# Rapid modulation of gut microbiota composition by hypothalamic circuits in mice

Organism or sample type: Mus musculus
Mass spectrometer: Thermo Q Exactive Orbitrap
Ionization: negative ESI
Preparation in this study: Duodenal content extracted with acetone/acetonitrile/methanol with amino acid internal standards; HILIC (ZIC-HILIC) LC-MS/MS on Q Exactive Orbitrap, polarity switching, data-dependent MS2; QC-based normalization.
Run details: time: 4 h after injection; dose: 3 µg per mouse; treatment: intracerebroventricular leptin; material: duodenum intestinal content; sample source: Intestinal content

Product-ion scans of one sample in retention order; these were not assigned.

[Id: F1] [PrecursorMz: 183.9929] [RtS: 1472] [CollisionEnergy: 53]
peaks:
- 50.042	6
- 57.976	22
- 68.996	100
- 69.999	48
- 113.137	8
- 113.991	23

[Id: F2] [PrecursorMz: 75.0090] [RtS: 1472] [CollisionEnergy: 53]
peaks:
- 50.951	12
- 51.552	11
- 54.260	13
- 55.287	11
- 61.201	13
- 75.009	100

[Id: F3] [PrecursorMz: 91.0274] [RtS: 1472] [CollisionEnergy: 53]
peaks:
- 58.047	100
- 61.472	85

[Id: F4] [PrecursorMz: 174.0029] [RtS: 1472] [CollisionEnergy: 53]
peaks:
- 58.971	7
- 61.988	100
- 91.991	8
- 101.058	9
- 118.036	10
- 134.927	7

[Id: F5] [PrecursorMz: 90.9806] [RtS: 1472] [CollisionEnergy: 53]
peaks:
- 52.742	100
- 62.445	99
- 64.823	87
- 74.886	97
- 82.456	93

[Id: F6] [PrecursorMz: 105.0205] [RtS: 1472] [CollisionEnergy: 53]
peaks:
- 59.014	100
- 71.499	8
- 74.869	8
- 76.199	8
- 91.991	11

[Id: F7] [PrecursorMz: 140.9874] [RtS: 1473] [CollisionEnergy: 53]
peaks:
- 52.901	86
- 63.712	75
- 72.496	84
- 81.836	76
- 96.466	100
- 100.384	93
- 104.581	83
- 121.505	87

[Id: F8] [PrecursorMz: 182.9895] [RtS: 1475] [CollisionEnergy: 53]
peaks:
- 68.996	100
- 112.987	25

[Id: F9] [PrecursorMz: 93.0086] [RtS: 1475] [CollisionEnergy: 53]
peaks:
- 52.484	80
- 53.903	81
- 57.160	84
- 82.793	100
- 83.699	89

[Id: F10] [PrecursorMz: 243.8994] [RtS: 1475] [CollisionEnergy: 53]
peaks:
- 61.988	100
- 89.926	3
- 218.253	3
- 243.900	4

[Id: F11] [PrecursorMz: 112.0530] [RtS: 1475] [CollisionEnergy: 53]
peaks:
- 61.014	8
- 91.990	9
- 101.014	8
- 112.053	100

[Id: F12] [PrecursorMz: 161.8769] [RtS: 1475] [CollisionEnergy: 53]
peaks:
- 91.988	21
- 91.993	40
- 112.882	20
- 143.867	100
- 161.877	60

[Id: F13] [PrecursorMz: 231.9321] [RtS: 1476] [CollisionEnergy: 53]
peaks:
- 54.973	7
- 61.988	100
- 91.993	9
- 99.927	15
- 101.048	9
- 131.090	8
- 181.945	10

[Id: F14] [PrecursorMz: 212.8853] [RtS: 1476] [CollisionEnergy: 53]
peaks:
- 57.976	10
- 61.988	66
- 81.919	10
- 91.992	14
- 120.900	100
- 184.903	14

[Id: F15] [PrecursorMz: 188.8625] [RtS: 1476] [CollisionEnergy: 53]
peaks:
- 61.988	100
- 91.993	13
- 124.892	21
- 142.870	38
- 144.183	14
- 149.971	13

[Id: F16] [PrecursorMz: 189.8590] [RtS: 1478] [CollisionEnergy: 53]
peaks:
- 61.988	100
- 143.867	61
- 161.877	40
- 189.859	6

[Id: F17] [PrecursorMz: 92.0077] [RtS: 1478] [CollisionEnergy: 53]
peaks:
- 57.928	100
- 61.304	98

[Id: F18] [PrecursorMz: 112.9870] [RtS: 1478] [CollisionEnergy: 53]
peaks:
- 68.996	100
- 112.987	3

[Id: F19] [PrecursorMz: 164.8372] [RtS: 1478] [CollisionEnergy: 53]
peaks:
- 99.859	9
- 108.939	9
- 157.952	9
- 164.837	100

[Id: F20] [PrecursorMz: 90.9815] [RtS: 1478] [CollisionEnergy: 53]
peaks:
- 50.544	78
- 51.023	100
- 67.084	98

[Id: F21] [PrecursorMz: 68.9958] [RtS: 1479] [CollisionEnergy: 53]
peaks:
- 57.569	100
- 57.773	89
- 58.854	88

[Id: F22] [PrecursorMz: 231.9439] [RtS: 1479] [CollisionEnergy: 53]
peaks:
- 51.014	6
- 53.003	6
- 61.988	100
- 81.909	7
- 91.990	12
- 99.927	14
- 105.924	8

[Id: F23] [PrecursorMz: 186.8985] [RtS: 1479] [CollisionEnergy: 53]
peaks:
- 55.891	6
- 61.988	100
- 65.899	5
- 122.896	47
- 186.899	9

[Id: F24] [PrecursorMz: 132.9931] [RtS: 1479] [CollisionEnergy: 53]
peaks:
- 56.033	19
- 68.996	100
- 72.993	25
- 79.948	20
- 91.991	37
- 115.005	24

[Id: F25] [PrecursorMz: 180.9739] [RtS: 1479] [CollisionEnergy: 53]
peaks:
- 52.480	36
- 71.006	39
- 91.991	50
- 92.921	100
- 93.353	40
- 100.501	40
- 160.214	42
- 160.535	41

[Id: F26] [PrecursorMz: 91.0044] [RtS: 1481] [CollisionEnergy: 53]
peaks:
- 55.104	100

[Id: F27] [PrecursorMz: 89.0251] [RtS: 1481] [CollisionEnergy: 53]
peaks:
- 51.922	2
- 53.761	2
- 55.163	2
- 71.014	2
- 81.771	2
- 89.025	100

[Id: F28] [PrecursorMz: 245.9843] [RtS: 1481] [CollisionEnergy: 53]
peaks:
- 61.988	100

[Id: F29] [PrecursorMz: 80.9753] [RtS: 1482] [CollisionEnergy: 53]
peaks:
- 64.817	100
- 64.843	88
- 77.019	90

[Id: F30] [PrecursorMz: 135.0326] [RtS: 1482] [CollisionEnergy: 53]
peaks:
- 65.015	43
- 66.010	19
- 89.025	33
- 92.026	100
- 135.033	64

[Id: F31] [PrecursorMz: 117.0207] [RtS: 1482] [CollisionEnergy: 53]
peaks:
- 61.409	20
- 66.686	20
- 71.538	20
- 73.030	100
- 115.227	22

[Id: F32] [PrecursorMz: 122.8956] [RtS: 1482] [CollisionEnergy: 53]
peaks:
- 64.909	73
- 65.938	56
- 91.991	100
- 92.053	86

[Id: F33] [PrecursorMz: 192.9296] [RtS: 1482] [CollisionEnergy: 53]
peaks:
- 53.213	43
- 53.423	53
- 61.988	100
- 72.507	51
- 166.107	64

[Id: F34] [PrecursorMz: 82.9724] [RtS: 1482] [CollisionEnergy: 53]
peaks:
- 59.096	91
- 59.764	82
- 81.304	100

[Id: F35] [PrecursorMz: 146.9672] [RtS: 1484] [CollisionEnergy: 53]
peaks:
- 61.988	100

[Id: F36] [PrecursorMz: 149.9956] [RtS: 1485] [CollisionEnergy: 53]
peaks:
- 50.295	37
- 69.817	36
- 70.864	40
- 76.081	37
- 91.990	100
- 98.374	40
- 121.352	40
- 124.194	43
- 149.996	49

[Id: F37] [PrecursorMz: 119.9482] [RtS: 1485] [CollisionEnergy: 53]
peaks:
- 61.988	100
- 71.022	4
- 84.918	3
- 91.989	4
- 114.875	3

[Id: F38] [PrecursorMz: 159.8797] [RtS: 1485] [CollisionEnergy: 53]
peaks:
- 61.988	44
- 74.047	10
- 91.991	14
- 141.870	100
- 159.880	73

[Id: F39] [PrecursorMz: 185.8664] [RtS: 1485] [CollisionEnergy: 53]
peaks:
- 57.976	16
- 61.988	100
- 69.905	9
- 91.988	9
- 91.993	10
- 127.003	10
- 139.874	70
- 157.885	60

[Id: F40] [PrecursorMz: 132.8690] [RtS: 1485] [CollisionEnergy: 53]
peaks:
- 68.996	55
- 115.005	17
- 116.898	13
- 132.869	100

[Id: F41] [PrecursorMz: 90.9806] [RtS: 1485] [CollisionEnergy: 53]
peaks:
- 54.591	69
- 55.308	85
- 58.496	100
- 65.454	95
- 73.508	77

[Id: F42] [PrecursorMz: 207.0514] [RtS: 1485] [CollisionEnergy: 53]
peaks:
- 61.988	100
- 68.912	33
- 70.879	38
- 91.991	40
- 113.869	39

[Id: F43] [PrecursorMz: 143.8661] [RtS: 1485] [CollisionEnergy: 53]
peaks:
- 51.775	64
- 57.722	65
- 91.990	100
- 92.790	75
- 95.344	77
- 101.241	84
- 137.770	77

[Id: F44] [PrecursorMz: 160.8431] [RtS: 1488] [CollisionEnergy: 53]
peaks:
- 52.207	2
- 59.838	2
- 91.990	6
- 160.843	100

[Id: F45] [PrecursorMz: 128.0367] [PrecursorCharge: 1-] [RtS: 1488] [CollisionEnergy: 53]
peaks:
- 54.987	7
- 91.991	14
- 91.996	8
- 122.100	9
- 128.037	100

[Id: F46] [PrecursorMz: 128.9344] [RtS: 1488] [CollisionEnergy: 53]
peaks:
- 59.072	21
- 79.058	22
- 84.944	100

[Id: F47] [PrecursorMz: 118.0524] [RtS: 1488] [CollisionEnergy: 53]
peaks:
- 51.515	20
- 53.094	22
- 72.009	30
- 74.025	100
- 86.729	26
- 94.463	25

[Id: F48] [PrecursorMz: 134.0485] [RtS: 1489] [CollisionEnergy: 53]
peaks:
- 65.014	16
- 83.940	14
- 91.989	35
- 91.995	23
- 92.026	22
- 107.038	36
- 134.049	100

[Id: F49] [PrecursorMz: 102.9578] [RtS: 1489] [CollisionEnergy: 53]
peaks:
- 53.790	72
- 59.230	73
- 72.333	78
- 83.707	100
- 87.119	84
- 95.737	93
- 97.780	83

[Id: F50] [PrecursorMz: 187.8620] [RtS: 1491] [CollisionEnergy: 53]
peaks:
- 61.988	100
- 141.869	66
- 159.880	43
- 187.862	7

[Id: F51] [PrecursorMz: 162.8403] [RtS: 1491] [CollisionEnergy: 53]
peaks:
- 61.988	11
- 85.000	2
- 91.990	4
- 162.841	100

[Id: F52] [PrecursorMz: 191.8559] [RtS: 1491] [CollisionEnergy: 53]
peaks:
- 61.988	100
- 91.990	12
- 145.864	55
- 163.874	35
- 191.855	8

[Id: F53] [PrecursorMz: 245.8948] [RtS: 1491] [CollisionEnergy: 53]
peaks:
- 61.988	100

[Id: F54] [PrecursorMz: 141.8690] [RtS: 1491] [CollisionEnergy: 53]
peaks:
- 74.593	95
- 82.417	100

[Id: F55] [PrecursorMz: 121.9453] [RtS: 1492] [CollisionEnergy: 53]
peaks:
- 61.988	100
- 66.035	11
- 89.055	9
- 92.036	9
- 93.107	10
- 94.031	12

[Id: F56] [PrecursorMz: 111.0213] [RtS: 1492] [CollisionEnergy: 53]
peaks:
- 57.318	36
- 60.482	37
- 64.710	41
- 76.390	43
- 81.280	43
- 86.256	43
- 103.546	46
- 111.021	100

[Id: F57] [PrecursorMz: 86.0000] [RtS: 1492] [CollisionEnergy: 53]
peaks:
- 51.569	46
- 72.230	52
- 86.000	100

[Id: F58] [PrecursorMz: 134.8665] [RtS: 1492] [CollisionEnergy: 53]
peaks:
- 65.015	41
- 66.010	14
- 89.025	14
- 91.991	10
- 92.026	100
- 108.097	8
- 108.933	9
- 134.867	54

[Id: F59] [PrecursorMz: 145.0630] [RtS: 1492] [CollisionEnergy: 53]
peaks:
- 85.838	100

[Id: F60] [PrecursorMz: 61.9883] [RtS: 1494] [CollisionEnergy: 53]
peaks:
- 61.988	100

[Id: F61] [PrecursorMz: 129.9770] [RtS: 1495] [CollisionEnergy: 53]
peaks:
- 61.988	100
- 88.041	3

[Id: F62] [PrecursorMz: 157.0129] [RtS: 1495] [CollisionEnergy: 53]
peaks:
- 55.046	22
- 67.924	25
- 78.997	28
- 89.025	100
- 106.015	23
- 138.890	26
- 154.967	28

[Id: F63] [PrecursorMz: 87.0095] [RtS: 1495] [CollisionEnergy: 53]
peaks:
- 53.752	100
- 60.360	97
